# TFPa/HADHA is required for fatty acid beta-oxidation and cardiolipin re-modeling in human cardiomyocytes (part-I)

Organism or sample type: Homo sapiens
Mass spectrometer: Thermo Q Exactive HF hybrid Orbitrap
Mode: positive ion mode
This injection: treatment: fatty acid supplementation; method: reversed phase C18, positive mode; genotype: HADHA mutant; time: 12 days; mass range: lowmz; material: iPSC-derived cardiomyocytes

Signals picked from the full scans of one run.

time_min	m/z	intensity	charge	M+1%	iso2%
10.87	971.8819	2.5e5	-	-	-
10.87	195.1226	3.3e5	-	-	-
10.88	1000.9178	1.8e6	1	27	-
10.88	808.7745	1.4e6	1	54	20
10.88	232.4545	7.8e5	-	-	-
10.88	232.2113	7.1e5	2	20	-
10.88	233.1120	4.9e5	-	-	-
10.88	992.7490	3.2e5	-	-	-
10.89	131.1623	3.2e6	-	-	-
10.89	232.2038	1.1e6	2	24	-
10.89	1057.8991	7.2e5	-	-	-
10.89	269.2263	5.4e5	-	-	-
10.89	970.8765	3.9e5	-	-	-
10.89	950.7649	3.7e5	-	-	-
10.90	167.0338	6.1e5	-	-	-
10.90	953.9256	3.4e5	-	-	-
10.90	247.1666	2.9e5	-	-	-
10.90	993.8653	2.8e5	-	-	-
10.90	210.0841	2.3e5	-	-	-
10.90	1012.9260	2.3e6	1	83	30
10.90	838.7856	1.4e6	1	62	19
10.90	939.9101	7.7e5	1	53	-
10.90	984.8924	7.6e5	1	76	-
10.90	874.7879	6.2e5	1	58	-
10.90	868.8260	5.7e5	-	-	-
10.90	561.5237	4.9e5	1	47	-
10.90	746.6819	4.1e5	1	55	-
10.90	936.7939	3.2e5	-	-	-
10.90	750.5572	2.4e5	-	-	-
10.91	129.1021	6.0e5	-	-	-
10.92	238.7075	9.0e5	-	-	-
10.92	238.9582	6.0e5	-	-	-
10.92	238.7153	5.3e5	2	25	-
10.92	962.8551	4.1e5	1	85	27
10.92	904.8683	3.9e5	1	84	-
10.92	843.7793	2.6e5	-	-	-
10.92	218.0844	2.5e5	-	-	-
10.92	535.5086	2.4e5	-	-	-
10.92	1010.9088	6.2e5	1	74	-
10.92	865.7603	5.7e5	1	60	-
10.92	975.7760	5.1e5	1	65	-
10.92	563.5399	4.8e5	1	53	-
10.92	1017.7629	3.7e5	-	-	-
10.92	238.9659	3.7e5	-	-	-
10.92	997.8962	2.9e5	-	-	-
10.93	214.0801	9.6e5	-	-	-
10.93	837.8011	2.3e5	-	-	-
10.94	1038.9420	1.7e6	1	78	29
10.94	1050.9422	9.9e5	-	-	-
10.94	917.8350	9.4e5	1	35	-
10.94	839.7453	5.4e5	1	54	-
10.94	955.7370	4.3e5	-	-	-
10.94	1065.9613	4.3e5	-	-	-
10.94	587.5394	3.7e5	-	-	-
10.94	537.5242	3.3e5	-	-	-
10.94	772.6965	3.3e5	-	-	-
10.94	895.7720	2.9e5	1	73	-
10.94	245.2117	2.3e5	-	-	-
10.94	931.8878	2.1e5	-	-	-
10.94	955.9654	3.7e5	-	-	-
10.94	996.8917	3.7e5	-	-	-
10.96	1051.9450	8.6e5	1	31	-
10.97	916.8318	1.3e6	-	-	-
10.97	225.2092	4.7e5	-	-	-
10.97	213.2312	2.4e5	-	-	-
10.97	224.2007	2.2e5	-	-	-
10.97	129.1022	6.6e5	-	-	-
10.98	214.0739	4.9e5	-	-	-
10.98	213.1908	2.5e5	-	-	-
10.99	937.8409	9.7e5	-	-	-
10.99	987.9123	5.7e5	-	-	-
10.99	480.3953	2.7e5	-	-	-
10.99	338.3416	2.2e5	-	-	-
10.99	987.8260	5.6e5	1	18	-
10.99	130.1647	2.9e5	-	-	-
10.99	121.0284	2.8e5	-	-	-
10.99	214.1087	2.4e5	-	-	-
11.00	915.7769	9.2e5	1	60	-
11.00	1064.9575	6.0e5	-	-	-
11.00	889.7615	4.8e5	1	61	-
11.01	464.3733	3.2e5	-	-	-
11.02	279.1410	4.0e5	-	-	-
11.02	323.1965	3.8e5	-	-	-
11.02	279.1449	3.3e5	-	-	-
11.02	941.7918	2.9e5	-	-	-
11.02	142.0039	2.4e5	-	-	-
11.02	214.1018	1.0e6	-	-	-
11.02	324.2168	8.5e5	1	21	-
11.02	338.2326	4.4e5	-	-	-
11.03	985.8192	2.3e6	1	71	-
11.03	1011.8352	1.4e6	1	74	32
11.03	413.2661	8.7e5	1	23	-
11.03	1076.9588	3.7e5	1	106	-
11.03	892.7801	3.0e5	-	-	-
11.03	170.0964	2.6e5	-	-	-
11.03	226.9512	2.5e5	-	-	-
11.03	353.2517	2.2e5	-	-	-
11.03	317.1148	2.1e5	-	-	-
11.03	435.3217	2.1e5	-	-	-
11.04	131.1623	3.3e6	-	-	-
